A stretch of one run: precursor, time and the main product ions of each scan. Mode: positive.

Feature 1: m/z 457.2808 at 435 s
457.2802;1000
455.3307;29
455.2715;19
455.2389;19
454.1937;21
351.2172;32
333.2075;13
313.1658;14
249.1519;12
195.1384;11
189.1138;13
187.1128;13
171.1047;18
167.1070;18
165.0948;18
161.0960;15
159.1152;11
155.1086;12
153.0914;11
151.1155;16
149.1311;17
147.1163;13
145.1022;17
135.1196;12
135.0804;16
133.1005;18
133.0656;16
125.0973;25
123.1190;14
123.0813;16
119.0859;19
109.1007;18
107.0866;23
97.1015;14
97.0644;15
95.0867;13

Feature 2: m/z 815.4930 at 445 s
815.4923;1000
813.4946;50
812.4852;36
811.5483;13
811.4750;14
519.3203;10
479.3039;13
478.2906;13
477.2856;36
477.2512;16
476.3022;11
475.2990;35
475.2705;51
474.2905;13
473.2895;32
473.2535;24
471.2775;30
457.2470;10
366.1412;23
365.1391;91
319.1881;11
247.2049;19
228.1351;13
227.1308;50
213.1152;12
209.1189;14
207.1054;11
195.1017;10
189.1147;11
177.1149;19
171.1060;14
167.1058;9
166.0921;11
135.0825;9
133.0869;30
125.0959;11

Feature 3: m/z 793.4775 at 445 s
793.4795;1000
791.4398;132
790.9771;12
790.4537;37
789.4432;10
603.3336;9
495.2617;10
456.2345;10
455.2299;85
453.3089;21
452.3119;17
451.3032;71
450.2955;24
450.2607;19
449.2890;102
448.2797;25
447.2779;16
447.2360;12
377.1971;9
366.1419;53
365.1389;195
349.1999;9
335.2209;16
333.2072;12
317.2110;13
291.2340;15
253.1446;10
247.2068;12
227.1315;42
209.1202;10
193.1248;11
177.1133;20
139.0755;9
133.0859;38
125.0966;10
89.0604;29

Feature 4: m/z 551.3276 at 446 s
551.3253;1000
549.6509;51
549.3450;406
548.3682;302
451.2343;29
433.2590;25
407.2070;52
391.2119;42
365.2343;21
347.2216;24
339.2503;24
335.1881;20
291.2009;38
290.2140;58
273.1847;18
249.1491;21
245.1417;64
227.1297;68
209.0806;51
195.1003;19
194.1281;24
193.1239;337
192.1417;59
189.1119;24
171.1027;30
165.0911;23
149.0968;20
145.1022;19
139.0770;19
133.0873;55
125.0975;39
123.0817;22
121.1012;18
121.0648;24
97.1037;24
89.0603;23

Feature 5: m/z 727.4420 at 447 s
727.4410;1000
725.4238;56
724.9434;6
724.4271;25
567.3158;6
537.3103;8
523.3292;5
435.2774;5
415.2406;12
398.2366;5
397.2232;15
293.2150;5
291.2334;12
275.2026;8
247.2076;11
245.1398;7
228.1330;6
227.1305;57
193.1230;6
189.1158;16
177.1140;7
171.1040;18
167.1076;6
166.0924;5
165.0923;9
155.1047;8
149.0979;5
133.0876;21
125.0967;15
124.0821;6
97.1036;6
89.0608;12

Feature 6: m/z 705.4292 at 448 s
705.4275;1000
703.4325;41
702.9169;8
702.4286;18
662.8781;6
451.2340;7
419.2388;6
407.2132;5
366.1455;9
365.1398;68
291.2347;9
291.2001;6
247.2072;12
227.1288;15
177.1144;13
171.1020;10
165.0928;5
147.0798;6
133.0875;24
125.0972;6
121.0652;9
89.0617;10

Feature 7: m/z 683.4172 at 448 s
683.4142;1000
681.4179;41
680.9019;6
680.4213;23
640.3594;6
451.2366;8
291.2350;9
247.2078;11
227.1297;12
177.1128;7
166.0938;8
165.0919;8
133.0873;25
125.0949;6
121.0655;8
89.0603;9

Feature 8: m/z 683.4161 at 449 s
683.4152;1000
681.4169;51
680.9079;7
680.4156;26
640.8602;5
247.2088;9
227.1314;16
177.1131;12
171.1035;7
133.0876;19
125.0968;7
124.0819;6
121.0662;11
89.0611;10

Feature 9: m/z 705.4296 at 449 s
705.4281;1000
703.4170;37
702.9217;9
702.4260;25
407.2072;8
397.2265;6
366.1419;7
365.1394;31
291.2358;7
247.2103;12
245.1408;7
227.1296;22
189.1119;6
177.1137;10
171.1033;11
165.0922;7
133.0875;15
125.0982;8
121.0662;8
89.0608;8

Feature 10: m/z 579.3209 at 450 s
579.3201;1000
577.3385;237
576.3292;141
436.2097;18
435.2025;75
421.2557;8
394.2342;25
393.2304;101
392.2184;36
391.2129;165
371.2481;17
369.2299;24
360.3008;7
359.2972;10
353.1985;14
335.1845;11
333.2061;11
332.2000;13
331.1942;11
293.1800;10
249.1123;10
227.1303;23
211.0962;21
210.0835;28
209.1165;11
209.0806;200
193.1223;7
191.1077;8
171.1059;11
153.0921;8
149.1334;9
133.0895;11
127.1131;8
126.1013;8
125.0986;17
123.0820;22

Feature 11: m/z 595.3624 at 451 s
595.3619;1000
593.3701;78
593.3412;69
592.8480;9
592.3541;38
553.3136;5
552.3083;10
532.2867;7
451.2299;7
407.2104;8
405.2297;10
319.2264;12
301.1418;7
267.1212;5
263.1639;5
247.2108;6
227.1288;9
213.1174;5
177.1159;5
165.0929;6
163.1131;5
151.1125;5
149.1350;6
149.0971;6
133.0859;14
125.0968;11
121.0652;10
89.0609;7

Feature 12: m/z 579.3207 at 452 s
579.3203;1000
577.3398;120
576.3279;88
461.2861;6
437.2190;25
435.2041;12
395.2377;6
394.2308;31
393.2286;139
392.2179;28
391.2134;126
371.2455;43
370.2367;11
369.2317;31
363.2189;8
361.2039;6
353.1984;29
351.1848;7
335.1859;12
333.2113;7
301.1473;7
293.1782;8
228.1325;9
227.1313;38
212.1008;6
211.0963;68
209.0809;29
189.1147;16
171.1035;25
165.0891;6
153.0943;9
151.1111;8
149.0965;8
127.1115;12
125.0981;21
97.1003;6

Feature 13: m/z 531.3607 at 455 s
531.3682;946
529.8232;480
529.3222;1000
528.3406;50
514.3530;27
513.3474;73
417.2664;29
417.2304;26
415.2855;57
415.2478;26
387.2399;131
372.2512;27
371.2459;115
369.2291;67
359.2173;25
344.2592;22
343.2510;150
295.1941;23
279.1620;33
249.1498;63
245.1424;67
228.1331;26
227.1301;220
201.1505;125
189.1125;103
171.1031;187
153.0926;48
143.1069;50
135.0819;58
127.1128;91
126.1023;23
125.0968;201
109.1014;26
107.0867;44
97.1019;104
83.0862;25

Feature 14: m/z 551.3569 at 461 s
551.3596;1000
549.3473;286
548.3677;126
537.3450;11
534.3591;11
533.3494;42
465.2455;14
433.2527;11
393.2306;26
391.2162;11
365.2262;12
363.2196;19
353.1994;18
351.1793;10
340.2558;11
339.2522;48
307.1932;10
293.2141;12
291.1990;11
267.1234;14
235.1296;13
233.1186;21
227.1300;19
193.1240;27
189.1121;11
181.0863;12
171.1036;15
159.1190;10
139.1139;10
137.0959;11
133.1008;13
125.0980;26
123.0816;15
119.0857;13
109.1023;14
107.0855;12

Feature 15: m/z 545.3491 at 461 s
545.3514;1000
543.3354;366
542.8544;47
542.3517;142
541.8505;67
489.3220;29
487.3064;51
447.2749;32
431.2884;32
405.2617;33
403.2491;84
389.2306;28
359.2288;33
345.2039;48
339.2551;88
337.2414;39
335.2166;33
333.2041;40
249.1500;38
245.1438;42
233.1184;32
227.1285;59
207.1412;29
201.1538;27
191.1809;28
189.1679;33
189.1128;27
177.0910;28
175.1485;28
171.1028;41
165.0910;31
155.1080;36
133.1034;30
125.0972;38
123.0800;30
107.0872;27

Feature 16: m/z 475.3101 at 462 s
475.3082;986
473.3484;1000
473.2913;151
472.3038;32
333.2142;29
175.1482;23
167.1058;20
166.0942;28
165.0917;161
163.1133;24
159.1172;34
151.1138;38
139.0786;25
135.0813;33
133.1001;27
123.1167;24

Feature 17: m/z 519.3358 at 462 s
519.3372;1000
517.3791;661
517.3229;295
516.3788;98
516.3318;41
482.3624;14
481.3589;50
403.2523;22
363.2129;15
333.2014;22
319.1927;16
317.1732;19
311.2596;27
299.2051;15
293.2119;16
246.1420;24
245.1403;74
228.1359;15
227.1301;79
189.1165;24
187.1503;21
181.0861;23
171.1026;41
165.0918;25
151.1128;24
149.0966;18
133.1013;18
125.0965;39
123.1198;16
122.0597;16
121.1029;32
111.0792;20
109.1024;34
107.0882;17
97.1033;38
95.0860;19

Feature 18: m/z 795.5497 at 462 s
795.5500;1000
793.4540;86
792.4597;38
791.4752;6
610.3270;7
609.3259;20
607.3615;6
499.3416;10
499.3056;6
497.3312;5
451.3051;9
437.2559;5
437.2178;6
235.1369;6
227.1305;22
209.1203;5
179.1112;9
171.1013;6
125.0969;8
107.0857;6

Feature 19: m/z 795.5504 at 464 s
795.5512;1000
793.4603;59
792.4619;24
499.3419;6
227.1314;11

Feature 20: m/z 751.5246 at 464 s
751.5237;1000
749.4495;135
748.4407;28
694.5885;6
563.3160;5
561.3493;10
451.3026;10
437.2169;6
415.2307;7
409.2189;5
397.2280;7
227.1304;16
209.1207;7
193.1231;6
171.1025;9
153.0931;6
125.0972;6

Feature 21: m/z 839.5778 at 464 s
839.5767;1000
837.5010;39
836.4921;29
835.4957;9
543.3373;6
541.3282;5
539.3344;7
537.3137;7
519.3035;5
485.2643;5
227.1324;7

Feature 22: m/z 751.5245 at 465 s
751.5240;1000
749.4505;67
748.4457;19
561.3461;5
227.1305;11

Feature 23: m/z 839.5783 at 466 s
839.5768;1000
837.5033;36
836.5198;18
836.4769;14
835.4913;7
227.1284;10
133.0874;6

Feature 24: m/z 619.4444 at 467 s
619.4444;1000
617.4191;28
617.3710;33
616.3661;6
558.0223;36
541.0166;12
540.0101;128
477.9942;43
475.9994;28
457.9849;6
455.9927;21
415.9758;18
413.9816;16
393.9748;25
352.9465;6
351.9635;9
333.9549;5
331.9570;16
321.2438;7
319.2281;7
290.9284;6
289.9446;9
269.9410;5

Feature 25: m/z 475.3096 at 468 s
475.3093;1000
473.3487;863
473.2928;93
472.8164;18
333.2036;18
221.1399;18
145.1017;21
123.1176;24
119.0873;23
109.1025;20
105.0702;21
93.0712;22

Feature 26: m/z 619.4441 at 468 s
619.4442;1000
617.3698;21
558.0217;28
541.0120;8
540.0107;92
477.9927;36
475.9981;20
457.9874;6
455.9919;22
415.9781;13
413.9814;16
393.9736;23
351.9630;8
331.9568;12
290.9297;5
289.9466;7

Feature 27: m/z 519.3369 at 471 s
519.3358;1000
517.3763;229
517.3168;146
516.8295;9
516.3785;62
516.3330;31
501.3712;9
481.3554;11
473.2942;9
459.3076;9
403.2121;11
401.2315;39
347.2231;12
333.1993;12
293.2175;9
261.1902;9
249.1449;12
189.1627;12
179.1054;9
175.1505;10
171.1059;10
167.1066;12
161.1324;18
155.1095;10
151.0756;10
147.1208;10
147.0812;9
139.1120;12
125.0963;9
123.1193;9
123.0802;9
109.1019;20
107.0877;10
95.0872;9
93.0718;11
83.0870;10

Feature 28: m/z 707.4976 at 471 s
707.4972;1000
705.4354;28
704.4422;8
227.1308;8

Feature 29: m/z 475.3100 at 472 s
475.3087;1000
473.3467;348
473.3005;75
472.8046;12
472.3023;33
361.2351;12
359.1861;12
335.2223;15
334.2128;10
333.2083;18
317.1688;15
265.1111;11
233.1179;12
205.1252;18
187.1140;10
185.1326;13
181.0895;12
166.0937;10
165.0917;11
159.1142;11
155.0868;10
149.0975;23
147.1190;19
147.0847;11
143.1074;15
135.0803;18
133.1023;12
125.0969;20
119.0878;14
111.0807;10
109.1004;19
109.0667;14
95.0858;19
93.0729;13
89.0600;17
83.0862;10

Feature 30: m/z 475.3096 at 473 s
475.3091;733
473.3492;1000
473.2958;77
472.3101;37
165.0917;21
107.0883;22

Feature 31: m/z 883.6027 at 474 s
883.6038;1000
881.5228;70
880.5281;32
879.5723;8
879.5090;11
691.4031;5
587.3790;6
582.3439;7
581.3488;18
573.2764;5
507.4073;7
461.2990;6
449.2981;6
413.2216;5
399.2374;10
397.2342;5
373.2317;5
355.2821;7
333.2042;6
323.2185;6
293.2092;7
291.1985;6
277.2177;6
277.1407;6
275.1990;5
267.1235;7
245.1421;6
227.1299;31
215.1435;6
213.1131;12
189.1166;6
171.1053;9
155.1064;6
145.1036;5
125.0969;9
123.0826;6

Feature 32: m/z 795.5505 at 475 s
795.5502;1000
793.4739;32
792.4882;8

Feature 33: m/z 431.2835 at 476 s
431.2823;274
429.3221;1000
428.7740;26

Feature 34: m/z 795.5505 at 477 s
795.5508;1000
793.4741;29
792.4688;13
227.1284;7

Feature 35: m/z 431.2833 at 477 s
431.2825;445
429.3219;1000
429.2666;58
428.2708;25
317.2109;22
311.2939;25
277.1838;23
263.0901;22
247.1656;23
201.1335;21
185.1335;22
177.0936;49
173.1332;27
163.1484;23
151.1163;27
151.0750;36
149.1325;20
147.1230;20
137.1312;27
135.1198;60
133.1051;36
133.0900;23
123.0449;20
111.0458;26
109.1007;25
107.0870;27
105.0711;37
95.0866;33
93.0700;28
83.0866;27

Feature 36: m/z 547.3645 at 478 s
547.3648;1000
545.3602;564
544.3359;34
529.3393;14
509.3908;16
487.3596;28
447.2757;20
435.2767;26
431.2800;17
429.2565;12
403.2515;16
363.2118;16
361.2389;13
339.2941;20
337.2399;13
335.2238;16
333.2065;18
329.2125;25
277.1822;14
249.1499;13
245.1399;29
227.1289;35
201.1647;12
193.1235;19
191.1090;12
181.1235;12
175.1484;13
171.1035;25
139.0760;13
125.0961;27
95.0877;20

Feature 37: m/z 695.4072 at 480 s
695.4058;1000
693.4192;411
692.4211;131
508.3040;63
507.2973;142
505.3202;25
451.2994;23
438.2229;35
437.2187;122
397.2202;18
393.2646;28
391.2849;28
381.1974;19
371.2458;19
355.2870;34
351.2550;20
325.2011;94
321.2405;18
293.2173;27
281.1739;75
273.1863;20
249.1452;18
227.1299;95
211.0963;61
193.1215;21
191.1083;19
189.1139;30
171.1036;38
165.0906;23
153.0927;20
149.0968;33
143.1048;18
133.0975;22
125.0981;51
109.0652;19
97.0996;21

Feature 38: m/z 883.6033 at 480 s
883.6019;1000
881.5269;90
881.4302;16
880.5258;47
879.5072;17
862.5618;9
607.4939;8
583.3358;8
579.3605;8
539.3513;9
501.2560;11
479.3456;9
467.3765;18
463.3035;18
445.2903;11
445.2452;12
415.2352;10
409.2282;9
401.2149;10
397.2244;14
329.2406;9
325.1983;8
295.1513;8
293.2119;9
291.1950;10
279.1562;9
245.1488;12
227.1294;27
195.1039;13
193.1244;10
189.1122;8
171.1041;13
153.0915;11
149.1000;8
137.0971;12
125.1002;9

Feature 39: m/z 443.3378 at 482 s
443.3383;1000
390.1747;20
389.1729;168
371.1624;29
345.1823;14
343.1679;42
334.1137;7
333.1100;82
316.1021;17
315.0996;135
289.1197;9
287.1048;30
277.0468;16
260.0417;11
259.0363;103
233.0905;5
231.0408;16
202.9734;6
197.0789;8
180.0723;7
179.0693;111
177.0292;17
159.0196;18

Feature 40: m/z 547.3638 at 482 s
547.3641;1000
545.3625;479
544.3953;11
544.3544;21
510.3957;10
509.3911;24
487.3664;25
487.3120;10
447.2787;26
435.2713;24
361.2397;11
343.2241;10
340.2969;10
339.2930;29
337.1976;10
335.2223;12
333.2050;11
329.2135;17
249.1474;10
249.1117;11
245.1392;34
227.1305;74
189.1114;19
171.1033;34
149.1337;12
145.1048;11
125.0973;16
109.1020;18
107.0859;11
97.1027;10
83.0842;11

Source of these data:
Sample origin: Homo sapiens
Acquired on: maXis
Preparation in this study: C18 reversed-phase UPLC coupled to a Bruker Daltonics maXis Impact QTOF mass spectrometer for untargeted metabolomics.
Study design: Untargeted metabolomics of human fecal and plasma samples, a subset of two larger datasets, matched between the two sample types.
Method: C18 RP-UPLC, Bruker maXis Impact
Title: ONR Fecal match - ONR Plasma match
